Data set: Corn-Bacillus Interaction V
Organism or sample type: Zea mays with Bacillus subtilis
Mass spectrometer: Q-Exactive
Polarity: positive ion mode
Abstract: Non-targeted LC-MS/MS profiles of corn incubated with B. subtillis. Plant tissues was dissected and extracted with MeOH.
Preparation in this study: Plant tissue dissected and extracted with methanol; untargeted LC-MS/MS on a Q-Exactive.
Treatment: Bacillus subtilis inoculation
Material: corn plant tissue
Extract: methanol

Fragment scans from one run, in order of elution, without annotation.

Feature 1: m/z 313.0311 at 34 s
{"mz_array": [84.9606, 85.0292, 97.0291, 105.0193, 107.0499, 117.0922, 127.0406, 152.0582, 153.0522, 180.0902, 185.0436, 191.0735, 230.1443, 248.9032], "intensity_array": [7, 16, 14, 15, 8, 7, 15, 7, 100, 20, 8, 20, 6, 14]}

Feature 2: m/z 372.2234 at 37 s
{"mz_array": [103.0764, 116.0718, 138.0551, 139.0405, 161.0234, 165.1125, 166.0501, 203.0316, 214.0182, 253.1184, 263.0095, 309.1086, 312.0693, 325.0268], "intensity_array": [24, 9, 47, 6, 5, 46, 100, 5, 19, 8, 6, 7, 5, 5]}

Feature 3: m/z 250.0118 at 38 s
{"mz_array": [104.1069, 125.0249, 130.9820, 139.0028, 153.0182, 158.9968, 179.0295, 186.9913, 189.0139, 205.0019, 207.0245, 208.0284, 218.9886, 233.0038], "intensity_array": [9, 6, 8, 5, 22, 6, 14, 15, 10, 10, 100, 6, 5, 20]}

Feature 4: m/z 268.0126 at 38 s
{"mz_array": [116.9662, 130.9818, 155.0016, 173.0122, 175.0281, 182.9965, 186.9913, 196.9926, 201.0070, 205.0020, 219.0178, 237.0280, 244.9967, 263.0071], "intensity_array": [17, 50, 36, 72, 17, 16, 46, 14, 42, 24, 66, 16, 75, 100]}

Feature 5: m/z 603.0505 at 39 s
{"mz_array": [155.0015, 157.0172, 173.0121, 175.0278, 186.9913, 201.0069, 205.0018, 219.0176, 226.9860, 237.0280, 244.9966, 263.0070, 264.0104, 415.0181], "intensity_array": [9, 7, 15, 15, 15, 50, 7, 72, 8, 12, 76, 100, 8, 35]}

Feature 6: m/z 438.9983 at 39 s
{"mz_array": [116.9662, 130.9819, 144.9975, 146.0000, 196.9924, 211.0113, 220.9925, 224.9882, 239.0030, 250.9664, 264.9820, 265.9836, 268.9770, 282.9923], "intensity_array": [16, 51, 100, 10, 21, 16, 17, 13, 20, 22, 75, 14, 21, 60]}

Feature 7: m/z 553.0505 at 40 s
{"mz_array": [197.0119, 201.0100, 213.0072, 215.0227, 219.0175, 233.0332, 244.9963, 263.0115, 281.0332, 295.0489, 299.0438, 321.0280, 365.0183, 366.0225], "intensity_array": [29, 26, 14, 100, 39, 16, 37, 51, 28, 23, 19, 17, 90, 17]}

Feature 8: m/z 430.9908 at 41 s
{"mz_array": [90.9477, 104.9634, 122.9738, 170.9739, 172.9897, 184.9530, 188.9845, 201.0069, 202.9637, 216.9796, 219.0178, 244.9967, 263.0072, 266.9946], "intensity_array": [37, 61, 28, 51, 81, 26, 30, 33, 28, 100, 51, 48, 72, 29]}

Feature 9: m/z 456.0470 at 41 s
{"mz_array": [155.0016, 157.0178, 173.0121, 175.0279, 186.9913, 201.0070, 205.0019, 219.0177, 226.9866, 237.0280, 244.9966, 263.0071, 264.0104, 415.0179], "intensity_array": [11, 8, 24, 16, 19, 46, 9, 70, 7, 14, 69, 100, 11, 14]}

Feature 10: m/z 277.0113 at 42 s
{"mz_array": [139.0408, 140.9858, 153.0183, 158.9966, 177.0070, 186.9914, 205.0022, 210.0075, 212.9707, 230.9812, 233.0236, 244.9918, 248.9917, 277.0131], "intensity_array": [12, 35, 16, 100, 25, 91, 59, 15, 18, 86, 31, 13, 37, 13]}

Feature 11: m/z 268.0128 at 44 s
{"mz_array": [116.9662, 130.9820, 147.0460, 155.0018, 173.0123, 175.0280, 186.9913, 196.9955, 201.0072, 205.0019, 219.0180, 237.0324, 244.9968, 263.0073], "intensity_array": [14, 43, 13, 36, 66, 19, 45, 14, 33, 28, 62, 15, 68, 100]}

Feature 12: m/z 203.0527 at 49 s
{"mz_array": [84.9599, 86.0974, 97.0295, 128.9524, 135.9466, 139.9724, 139.9820, 146.9631, 147.0441, 162.0074, 163.9405, 181.9507, 185.0146, 203.0527], "intensity_array": [27, 22, 7, 24, 6, 8, 62, 19, 100, 30, 53, 33, 7, 96]}

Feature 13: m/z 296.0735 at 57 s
{"mz_array": [81.0705, 84.9605, 95.0864, 97.1020, 135.1180, 136.0617, 176.9406, 204.9357, 232.9284, 245.2287, 250.9387, 256.9116, 264.0511, 296.0732], "intensity_array": [4, 11, 8, 8, 7, 100, 8, 8, 39, 4, 23, 8, 7, 43]}

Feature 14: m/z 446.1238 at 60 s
{"mz_array": [112.0406, 130.0499, 140.0680, 171.0110, 177.0341, 188.0737, 217.0683, 249.0647, 261.0540, 262.0606, 279.0646, 317.0829, 402.1158, 430.1115], "intensity_array": [20, 84, 26, 60, 8, 17, 14, 22, 100, 14, 36, 8, 8, 9]}

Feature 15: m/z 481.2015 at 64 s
{"mz_array": [130.0665, 140.0680, 180.1289, 188.0728, 233.1432, 259.1224, 277.1289, 278.1355, 301.1421, 302.1239, 303.1302, 319.1511, 320.1540, 481.2054], "intensity_array": [2, 17, 2, 3, 2, 10, 50, 8, 3, 28, 4, 100, 20, 34]}

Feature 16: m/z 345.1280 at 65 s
{"mz_array": [80.9658, 102.0923, 111.0564, 123.1178, 130.0663, 132.0459, 170.0268, 259.1227, 261.0584, 289.3087, 302.1238, 345.1302], "intensity_array": [2, 7, 2, 2, 7, 9, 2, 11, 3, 2, 13, 100]}

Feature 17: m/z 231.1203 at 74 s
{"mz_array": [84.9598, 86.0972, 132.1033, 158.9276, 164.9837, 166.9837, 174.1297, 176.9384, 188.9958, 194.9511, 204.9333, 208.9586, 222.9472, 231.1203], "intensity_array": [24, 3, 3, 13, 23, 11, 7, 18, 3, 3, 19, 12, 7, 100]}

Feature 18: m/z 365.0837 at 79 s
{"mz_array": [84.9604, 90.9771, 136.0771, 146.0611, 160.1183, 160.8818, 185.0422, 188.0730, 203.0341, 252.8996, 282.1689, 347.0921], "intensity_array": [6, 12, 5, 6, 6, 5, 100, 27, 28, 7, 7, 7]}

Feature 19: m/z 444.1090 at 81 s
{"mz_array": [140.0696, 163.0650, 171.0134, 180.0677, 182.0289, 196.0426, 208.0604, 209.0660, 212.0409, 237.0310, 251.0701, 269.0587, 282.0646, 444.1131], "intensity_array": [18, 16, 27, 7, 8, 67, 100, 7, 17, 7, 20, 37, 7, 6]}

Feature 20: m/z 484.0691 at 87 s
{"mz_array": [102.0921, 157.0303, 167.0360, 201.0215, 211.0421, 219.0296, 222.0580, 229.0527, 240.0679, 255.0293, 268.0623, 312.0495, 313.0579, 330.0609], "intensity_array": [5, 15, 5, 23, 13, 24, 14, 6, 7, 24, 9, 100, 16, 27]}

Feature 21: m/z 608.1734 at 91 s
{"mz_array": [97.0292, 130.0513, 171.0109, 172.0159, 179.0186, 197.0297, 208.0636, 238.0751, 274.0949, 280.0672, 300.0578, 308.0652, 317.0848, 522.0187], "intensity_array": [16, 26, 100, 9, 7, 22, 29, 29, 9, 24, 6, 6, 25, 6]}

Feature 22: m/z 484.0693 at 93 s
{"mz_array": [102.0925, 140.0695, 201.0211, 211.0416, 219.0294, 222.0571, 240.0671, 255.0320, 274.2464, 302.2006, 312.0496, 313.0578, 330.0616, 346.0428], "intensity_array": [32, 15, 15, 8, 28, 4, 5, 17, 4, 4, 100, 8, 27, 6]}

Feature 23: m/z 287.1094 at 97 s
{"mz_array": [84.9604, 86.0974, 90.0646, 90.9767, 116.0715, 165.1159, 166.0514, 185.0453, 220.9381, 237.9082, 240.9124, 264.9182, 265.9063, 287.1119], "intensity_array": [9, 16, 4, 100, 5, 5, 4, 20, 30, 28, 5, 5, 6, 35]}

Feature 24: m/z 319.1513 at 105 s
{"mz_array": [133.0665, 146.0605, 161.0609, 231.0788, 233.1413, 256.9113, 259.1229, 270.0312, 277.1014, 277.1289, 278.1320, 302.1295, 303.1308, 319.1516], "intensity_array": [4, 5, 4, 5, 5, 4, 18, 5, 6, 100, 21, 41, 6, 60]}

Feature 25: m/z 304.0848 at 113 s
{"mz_array": [81.0344, 85.0289, 90.9772, 123.0454, 132.9823, 150.9928, 169.0496, 177.0565, 197.0297, 200.0137, 215.0372, 216.0435, 264.9898, 283.0000], "intensity_array": [2, 2, 3, 3, 3, 6, 40, 6, 9, 27, 100, 10, 4, 3]}

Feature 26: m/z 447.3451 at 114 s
{"mz_array": [85.0294, 131.8764, 145.0296, 147.0454, 177.0562, 185.0439, 187.1476, 212.0420, 223.1422, 248.0565, 252.9613, 287.0546, 330.9820, 379.1052], "intensity_array": [4, 3, 4, 5, 15, 5, 4, 4, 41, 17, 4, 100, 4, 16]}

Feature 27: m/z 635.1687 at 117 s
{"mz_array": [191.1534, 218.0446, 248.0562, 259.1108, 320.2775, 380.0955, 410.1058, 411.1082, 412.0371], "intensity_array": [4, 5, 22, 8, 5, 43, 100, 32, 7]}

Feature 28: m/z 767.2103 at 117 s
{"mz_array": [85.0285, 166.0499, 185.0420, 194.0447, 203.0524, 212.0553, 231.0474, 248.0526, 294.0277, 380.0952, 381.0983, 396.0903, 410.1056, 411.1088], "intensity_array": [12, 35, 100, 19, 17, 7, 61, 13, 10, 34, 9, 86, 83, 18]}

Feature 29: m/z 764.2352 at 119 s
{"mz_array": [85.0284, 95.0491, 97.0284, 110.0600, 122.0599, 123.0440, 138.0549, 166.0498, 167.0533, 194.0447, 195.0482, 212.0552, 213.0586, 294.0279], "intensity_array": [6, 2, 2, 4, 2, 3, 5, 93, 8, 100, 10, 63, 7, 3]}

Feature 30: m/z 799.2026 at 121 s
{"mz_array": [169.0472, 185.0419, 186.0454, 191.0551, 203.0524, 218.0421, 231.0474, 232.0507, 246.0370, 396.0901, 409.0967, 426.1004, 427.1036, 495.0827], "intensity_array": [3, 85, 6, 15, 18, 3, 50, 4, 3, 14, 3, 100, 20, 3]}

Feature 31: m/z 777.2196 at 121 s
{"mz_array": [123.0439, 137.0471, 153.0544, 166.0498, 167.0533, 181.0368, 194.0447, 195.0482, 196.0603, 197.0637, 212.0552, 224.0553, 225.0591, 242.0657], "intensity_array": [5, 5, 5, 89, 9, 13, 100, 11, 57, 5, 39, 96, 12, 21]}

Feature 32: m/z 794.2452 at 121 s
{"mz_array": [85.0284, 137.0471, 153.0544, 166.0498, 181.0368, 194.0447, 195.0486, 196.0603, 197.0637, 212.0552, 224.0553, 225.0591, 242.0657, 243.0689], "intensity_array": [4, 3, 5, 19, 11, 20, 3, 64, 6, 11, 100, 12, 47, 6]}

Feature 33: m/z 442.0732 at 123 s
{"mz_array": [85.0292, 177.0347, 185.0421, 186.0479, 196.0622, 206.0424, 278.0563, 281.1371, 282.1355, 296.0637, 301.8112, 401.6899, 421.9231, 442.0741], "intensity_array": [7, 8, 100, 9, 4, 43, 4, 8, 17, 4, 4, 5, 4, 33]}

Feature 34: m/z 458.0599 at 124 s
{"mz_array": [98.9754, 162.9918, 226.0427, 237.0284, 252.0221, 254.0332, 255.0360, 270.0282, 272.0438, 288.0384, 292.0129, 294.0279, 310.0240, 312.0385], "intensity_array": [17, 15, 13, 16, 14, 100, 14, 52, 76, 15, 16, 100, 16, 77]}

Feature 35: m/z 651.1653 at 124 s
{"mz_array": [185.0420, 186.0489, 191.0553, 203.0524, 231.0476, 232.0543, 246.0389, 266.9850, 337.0884, 409.0992, 426.0464, 426.1004, 427.1041, 428.1078], "intensity_array": [84, 6, 17, 22, 52, 6, 2, 2, 17, 3, 4, 100, 23, 2]}

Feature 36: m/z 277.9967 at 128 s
{"mz_array": [84.9598, 86.0964, 102.9702, 120.9808, 160.0368, 192.0631, 193.0469, 220.0580, 228.0184, 240.0176, 248.0526, 258.0281, 277.9964], "intensity_array": [100, 10, 23, 12, 3, 8, 3, 10, 3, 4, 19, 3, 5]}

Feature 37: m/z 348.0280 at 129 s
{"mz_array": [151.9793, 181.9898, 209.9848, 210.9875, 212.0008, 212.9849, 221.9849, 237.9795, 239.9956, 255.9899, 265.9742, 283.9846, 307.0003, 325.0114], "intensity_array": [17, 46, 100, 11, 19, 12, 19, 24, 47, 48, 36, 11, 20, 11]}

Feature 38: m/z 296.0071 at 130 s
{"mz_array": [84.9597, 102.9702, 120.9807, 200.0296, 201.0377, 232.9283, 240.0175, 246.0351, 250.9370, 256.0192, 258.0288, 274.0295, 277.9966, 296.0068], "intensity_array": [100, 21, 9, 21, 4, 5, 5, 8, 4, 54, 4, 11, 13, 28]}

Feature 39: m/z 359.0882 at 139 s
{"mz_array": [85.0291, 86.0971, 133.0661, 161.0961, 162.0996, 179.1063, 180.1120, 181.1354, 197.0821, 201.1255, 206.9308, 313.0811, 314.0869, 341.0833], "intensity_array": [3, 3, 3, 100, 26, 16, 6, 2, 7, 3, 3, 33, 3, 8]}

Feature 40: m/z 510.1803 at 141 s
{"mz_array": [93.0335, 106.0424, 121.0661, 125.0609, 147.0450, 149.0599, 153.0930, 166.0517, 177.0547, 181.0858, 182.0910, 193.0340, 209.0808, 210.0842], "intensity_array": [12, 8, 15, 3, 3, 40, 16, 3, 40, 34, 3, 7, 100, 11]}

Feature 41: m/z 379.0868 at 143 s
{"mz_array": [83.0104, 95.0103, 96.0182, 97.0261, 113.0209, 114.0292, 125.0209, 127.0366, 128.0444, 139.0365, 141.0521, 157.0471, 169.0471, 379.0872], "intensity_array": [19, 47, 41, 62, 52, 13, 31, 37, 18, 12, 57, 41, 100, 21]}

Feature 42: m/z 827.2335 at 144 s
{"mz_array": [97.0260, 113.0208, 141.0522, 157.0471, 169.0473, 185.0419, 186.0501, 230.0425, 231.0473, 246.0374, 379.0871, 409.0976, 410.1039, 440.1157], "intensity_array": [12, 17, 13, 13, 24, 36, 11, 12, 28, 23, 37, 100, 29, 29]}

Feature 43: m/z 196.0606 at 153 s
{"mz_array": [110.0376, 113.9653, 122.0619, 123.0458, 131.9761, 137.0491, 138.0528, 140.0727, 150.0573, 177.0574, 178.0528, 179.0562, 181.0399, 196.0638], "intensity_array": [2, 4, 3, 2, 2, 23, 2, 8, 14, 2, 17, 3, 9, 100]}

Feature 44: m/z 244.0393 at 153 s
{"mz_array": [121.1024, 152.0036, 179.9967, 181.0023, 197.9815, 198.0073, 199.0108, 216.0178, 221.0267], "intensity_array": [2, 2, 23, 2, 3, 100, 8, 16, 4]}

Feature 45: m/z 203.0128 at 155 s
{"mz_array": [84.9600, 118.0230, 127.0283, 139.9822, 141.0257, 150.0312, 159.0365, 162.0097, 198.0073], "intensity_array": [5, 5, 13, 7, 48, 100, 7, 2, 7]}

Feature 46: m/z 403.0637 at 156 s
{"mz_array": [85.0290, 97.0290, 127.0400, 147.0071, 177.0547, 199.0390, 209.0061, 217.0468, 226.9960, 227.0161, 228.0224, 232.9301, 243.0652, 403.0627], "intensity_array": [6, 5, 7, 16, 25, 15, 43, 28, 6, 100, 6, 10, 6, 21]}

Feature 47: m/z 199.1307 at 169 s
{"mz_array": [88.9685, 100.0758, 107.9506, 125.0024, 125.9611, 128.9507, 131.9741, 135.9453, 146.9613, 153.9559, 158.0029, 158.9613, 176.0134, 199.1303], "intensity_array": [19, 20, 13, 28, 17, 100, 13, 36, 88, 28, 12, 38, 12, 52]}

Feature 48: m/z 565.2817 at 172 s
{"mz_array": [137.0823, 145.0295, 155.1858, 163.0392, 177.0547, 245.1743, 327.8244, 331.2084, 332.2177, 367.2833, 403.2294, 404.2409, 505.2701, 565.2815], "intensity_array": [3, 4, 3, 24, 46, 3, 4, 56, 6, 4, 100, 24, 4, 84]}

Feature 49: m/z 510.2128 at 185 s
{"mz_array": [89.0605, 121.0647, 137.0613, 145.0283, 147.0453, 177.0546, 178.0606, 192.0681, 201.0545, 312.1269, 325.1129, 355.1228, 462.1976, 492.2073], "intensity_array": [5, 32, 14, 19, 5, 100, 13, 9, 44, 14, 12, 10, 5, 5]}

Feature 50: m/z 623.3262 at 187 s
{"mz_array": [110.0977, 389.2509, 390.2606, 461.2717, 462.2843, 506.5687, 551.3144, 552.3112, 623.3259], "intensity_array": [4, 65, 6, 100, 25, 4, 23, 8, 65]}

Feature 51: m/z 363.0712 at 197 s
{"mz_array": [90.9772, 123.0090, 137.8558, 141.0196, 145.0282, 146.0328, 149.0252, 169.0130, 170.0178, 177.0545, 178.0604, 232.9304, 243.1270, 282.9091], "intensity_array": [17, 23, 5, 24, 40, 7, 24, 88, 6, 100, 7, 11, 5, 6]}

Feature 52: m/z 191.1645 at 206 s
{"mz_array": [105.0700, 105.9630, 107.9599, 116.9663, 128.0191, 133.0648, 134.0651, 139.9820, 146.0312, 161.0595, 165.0636, 167.9645, 167.9793, 168.9799], "intensity_array": [37, 48, 46, 48, 75, 100, 21, 57, 16, 38, 66, 10, 79, 8]}

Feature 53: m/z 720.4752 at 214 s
{"mz_array": [99.0810, 101.0965, 115.0765, 117.0910, 118.0953, 140.0696, 175.1331, 176.1386, 233.1749, 251.1865, 291.2206, 447.3532, 541.4009, 651.0955], "intensity_array": [3, 3, 12, 100, 4, 4, 49, 3, 16, 3, 4, 5, 3, 2]}

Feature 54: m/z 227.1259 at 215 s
{"mz_array": [84.9598, 90.9767, 128.9522, 143.9981, 146.9627, 155.0590, 162.0097, 163.0036, 163.9401, 170.0833, 181.9532, 186.9577, 204.9358, 227.1252], "intensity_array": [39, 81, 8, 7, 13, 8, 32, 8, 34, 18, 24, 8, 6, 100]}

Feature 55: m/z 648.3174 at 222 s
{"mz_array": [109.1024, 137.0973, 162.0239, 173.1194, 179.0508, 233.0628, 285.1292, 348.2054, 366.2091, 398.2411, 451.2322, 469.2366, 501.2632, 502.2639], "intensity_array": [21, 16, 31, 25, 28, 22, 14, 23, 42, 15, 17, 29, 100, 40]}

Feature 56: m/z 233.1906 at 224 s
{"mz_array": [84.9605, 88.0222, 124.0879, 141.0249, 152.9488, 166.0525, 166.9834, 170.9599, 179.1082, 193.1324, 210.9539, 217.1615, 228.9646, 233.1938], "intensity_array": [20, 10, 9, 5, 11, 7, 9, 31, 17, 9, 31, 10, 26, 100]}

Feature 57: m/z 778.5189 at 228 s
{"mz_array": [86.0971, 90.9772, 117.0910, 140.1422, 147.0453, 175.1332, 184.0735, 188.1101, 463.6870, 473.2045, 559.4915, 578.3612], "intensity_array": [4, 6, 59, 4, 5, 29, 100, 4, 4, 5, 4, 4]}

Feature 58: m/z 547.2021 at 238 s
{"mz_array": [91.0550, 119.0492, 147.0441, 148.0475, 323.1319, 351.1249, 383.1500, 384.1584], "intensity_array": [4, 13, 100, 10, 3, 6, 12, 4]}

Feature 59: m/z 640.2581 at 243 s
{"mz_array": [219.0320, 255.0326, 268.0645, 294.0443, 312.0496, 330.0650, 346.0406, 351.1847, 352.1899, 369.2004, 383.1599, 385.1789, 511.2247, 640.2568], "intensity_array": [5, 14, 9, 16, 42, 7, 9, 35, 5, 17, 5, 18, 19, 100]}

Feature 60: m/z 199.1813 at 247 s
{"mz_array": [88.9684, 100.0758, 114.9727, 125.0024, 125.9611, 128.9508, 131.9744, 135.9455, 146.9615, 153.9580, 158.1562, 158.9616, 176.9749, 199.1805], "intensity_array": [19, 30, 10, 14, 15, 100, 22, 39, 79, 28, 10, 30, 11, 45]}

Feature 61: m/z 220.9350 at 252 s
{"mz_array": [84.9604, 90.9767, 91.0552, 91.9805, 111.9695, 118.0426, 119.0491, 133.0654, 135.0457, 145.0660, 163.0390, 163.0776, 178.1225, 180.0683], "intensity_array": [3, 100, 11, 2, 2, 2, 33, 2, 11, 3, 29, 10, 41, 2]}

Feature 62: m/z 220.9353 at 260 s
{"mz_array": [84.9604, 90.9767, 91.0550, 111.9688, 119.0491, 135.0453, 149.0248, 153.9819, 163.0263, 163.0387, 163.0757, 176.9805, 178.1227, 197.2318], "intensity_array": [4, 100, 13, 3, 43, 10, 5, 3, 3, 27, 16, 2, 42, 3]}

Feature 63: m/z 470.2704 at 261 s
{"mz_array": [105.0700, 133.0647, 136.1509, 145.8270, 161.0599, 162.0631, 193.0857, 194.0913, 233.1363, 278.1896, 279.1952, 326.6735, 340.3566], "intensity_array": [18, 36, 2, 3, 100, 20, 49, 5, 3, 38, 4, 3, 3]}

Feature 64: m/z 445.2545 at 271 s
{"mz_array": [79.0550, 105.0699, 119.0866, 121.1022, 133.0649, 161.1341, 171.1186, 177.0348, 188.1434, 189.1469, 206.1567, 368.2127, 377.1380], "intensity_array": [2, 39, 4, 2, 100, 3, 3, 4, 97, 19, 2, 3, 7]}

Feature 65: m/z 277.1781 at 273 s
{"mz_array": [80.9480, 81.0708, 90.9775, 91.0547, 105.0707, 107.9674, 117.0706, 149.0249, 219.0594, 231.1416, 232.1439, 233.1361, 235.1719, 277.1775], "intensity_array": [99, 6, 17, 14, 18, 8, 9, 26, 8, 22, 5, 25, 6, 100]}

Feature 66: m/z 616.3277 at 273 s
{"mz_array": [81.0706, 218.9605, 231.0453, 256.1383, 333.1301, 469.2733, 470.2847, 471.2790, 541.3010], "intensity_array": [6, 5, 8, 13, 6, 100, 36, 7, 9]}

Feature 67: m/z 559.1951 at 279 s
{"mz_array": [105.0710, 107.0502, 133.0647, 149.0607, 161.0599, 162.0659, 163.0772, 191.0710, 193.0860, 194.0906, 215.0709, 220.9369, 288.9260, 395.1523], "intensity_array": [11, 14, 22, 7, 100, 12, 9, 24, 53, 8, 13, 5, 4, 14]}

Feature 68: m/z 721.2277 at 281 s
{"mz_array": [103.0551, 131.0491, 132.0535, 147.0440, 161.0599, 163.0754, 176.0468, 177.0566, 184.0758, 185.0575, 230.0579, 231.0623, 395.1101, 557.1882], "intensity_array": [13, 100, 9, 40, 20, 33, 13, 6, 11, 29, 6, 20, 20, 15]}

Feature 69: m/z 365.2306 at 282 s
{"mz_array": [76.9701, 90.9775, 126.0883, 147.0460, 202.1102, 236.1793, 365.2298], "intensity_array": [3, 18, 4, 19, 4, 18, 100]}

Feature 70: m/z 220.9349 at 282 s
{"mz_array": [87.0451, 90.9767, 91.0551, 117.0583, 119.0491, 135.0456, 157.9760, 163.0391, 163.0776, 176.9825, 178.1226, 180.0675], "intensity_array": [2, 100, 9, 2, 34, 12, 3, 35, 17, 3, 42, 4]}

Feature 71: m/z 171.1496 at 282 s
{"mz_array": [83.0867, 88.9538, 89.0721, 99.0046, 106.9644, 107.9519, 122.0210, 125.9630, 130.9683, 132.0056, 148.9793, 149.9426, 150.0165, 171.1520], "intensity_array": [14, 23, 86, 4, 5, 3, 28, 4, 8, 11, 19, 6, 51, 100]}

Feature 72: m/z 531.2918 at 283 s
{"mz_array": [91.0551, 98.0974, 105.0710, 117.0711, 129.0708, 131.0856, 132.0938, 143.0180, 144.0827, 145.1028, 187.1504, 214.1293, 214.1590, 215.1624], "intensity_array": [2, 6, 3, 7, 3, 37, 14, 7, 22, 2, 3, 3, 100, 21]}

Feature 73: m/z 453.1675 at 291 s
{"mz_array": [413.2719, 453.1674], "intensity_array": [2, 100]}

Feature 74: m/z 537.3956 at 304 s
{"mz_array": [357.1503, 371.1678], "intensity_array": [36, 100]}

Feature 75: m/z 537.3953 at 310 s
{"mz_array": [537.3947], "intensity_array": [100]}

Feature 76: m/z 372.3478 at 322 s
{"mz_array": [81.0701, 83.0856, 95.0856, 97.1011, 109.1012, 116.1070, 143.0703, 252.2681, 264.2682, 270.2789, 282.2787, 283.2844, 300.2889, 301.2925], "intensity_array": [10, 7, 11, 7, 7, 100, 17, 7, 9, 12, 72, 14, 86, 19]}

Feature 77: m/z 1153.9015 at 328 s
{"mz_array": [537.3946, 538.3978, 539.3962, 639.4963, 640.4987], "intensity_array": [100, 34, 5, 17, 6]}

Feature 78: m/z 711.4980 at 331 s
{"mz_array": [79.0554, 81.0710, 83.0866, 93.0711, 95.0867, 107.0870, 109.1027, 121.1029, 123.1186, 135.1188, 169.0289, 337.2735, 599.5032, 600.5070], "intensity_array": [14, 62, 12, 19, 56, 15, 28, 14, 14, 12, 15, 13, 100, 53]}

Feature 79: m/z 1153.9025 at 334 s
{"mz_array": [537.3946, 538.3978, 539.3964, 639.4963, 640.4982], "intensity_array": [100, 31, 5, 15, 7]}

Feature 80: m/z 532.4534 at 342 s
{"mz_array": [89.0056, 115.0212, 121.0649, 139.0754, 143.0162, 149.0597, 167.0703, 177.0548, 185.0808, 195.0653, 213.0758, 214.0794, 231.0866, 329.2141], "intensity_array": [15, 18, 7, 9, 67, 9, 12, 7, 7, 14, 100, 12, 8, 10]}

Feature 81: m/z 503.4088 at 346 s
{"mz_array": [117.0348, 145.0285, 146.0337, 177.0547, 178.0581, 195.0652, 196.0716, 291.0779, 347.1410, 348.1433, 403.2033, 404.2067, 459.2657, 460.2693], "intensity_array": [2, 23, 2, 100, 13, 20, 2, 9, 11, 4, 28, 11, 11, 5]}

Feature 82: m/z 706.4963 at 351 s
{"mz_array": [327.0775, 383.1407, 384.1439, 439.2031, 440.2065, 495.2657, 496.2688, 497.2714, 551.3282, 552.3314, 607.3910, 608.3943, 663.4536, 664.4572], "intensity_array": [11, 29, 6, 54, 13, 100, 29, 3, 50, 16, 45, 16, 29, 12]}

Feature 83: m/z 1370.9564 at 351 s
{"mz_array": [327.0771, 383.1403, 384.1441, 439.2029, 440.2069, 495.2656, 496.2689, 497.2722, 551.3281, 552.3314, 607.3909, 608.3937, 663.4536, 664.4567], "intensity_array": [6, 22, 6, 55, 16, 100, 36, 5, 43, 19, 35, 16, 45, 23]}

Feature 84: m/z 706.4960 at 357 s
{"mz_array": [327.0773, 383.1405, 384.1437, 439.2029, 440.2063, 495.2655, 496.2686, 497.2724, 551.3281, 552.3312, 607.3907, 608.3940, 663.4532, 664.4572], "intensity_array": [12, 32, 6, 58, 13, 100, 25, 3, 46, 15, 41, 14, 27, 10]}

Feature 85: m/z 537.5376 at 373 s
{"mz_array": [281.2945, 282.2487, 282.2777, 283.2815, 299.3048, 300.3085, 496.3456, 537.5438], "intensity_array": [34, 5, 100, 22, 25, 7, 2, 6]}

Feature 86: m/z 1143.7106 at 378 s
{"mz_array": [104.9731, 132.8860, 163.1126, 203.1451, 219.1743, 220.1795, 284.1873, 293.8987, 357.1734, 447.1811, 458.8104, 554.7410, 904.1694, 1143.7095], "intensity_array": [6, 5, 7, 6, 100, 12, 6, 6, 5, 5, 6, 5, 6, 66]}

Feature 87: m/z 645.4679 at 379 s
{"mz_array": [102.0675, 124.0806, 145.0285, 177.0547, 178.0580, 645.4686], "intensity_array": [2, 2, 20, 100, 12, 8]}

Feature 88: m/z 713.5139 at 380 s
{"mz_array": [81.0700, 93.0699, 94.0651, 95.0855, 102.0675, 121.1011, 245.2261, 250.2527, 262.2525, 263.2563, 272.2578, 280.2628, 516.4774, 534.4875], "intensity_array": [4, 4, 5, 4, 4, 4, 4, 9, 100, 11, 4, 8, 13, 7]}

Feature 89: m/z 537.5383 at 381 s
{"mz_array": [281.2947, 282.2489, 282.2833, 283.2819, 299.3046, 300.3138, 537.5327], "intensity_array": [34, 5, 100, 20, 24, 6, 8]}

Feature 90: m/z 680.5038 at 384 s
{"mz_array": [89.0605, 102.0687, 117.0910, 145.0283, 177.0547, 383.1436, 439.2020, 495.2667, 551.3294, 551.5016, 552.5167, 591.3720, 607.3918, 647.4202], "intensity_array": [11, 13, 16, 21, 100, 15, 22, 30, 24, 23, 12, 13, 21, 14]}

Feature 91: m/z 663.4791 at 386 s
{"mz_array": [117.0334, 117.0910, 145.0284, 146.0336, 177.0333, 177.0546, 178.0581, 267.1198, 383.1400, 439.2026, 495.2646, 496.2721, 551.3268, 552.3417], "intensity_array": [4, 3, 28, 3, 4, 100, 12, 3, 4, 5, 5, 2, 4, 3]}
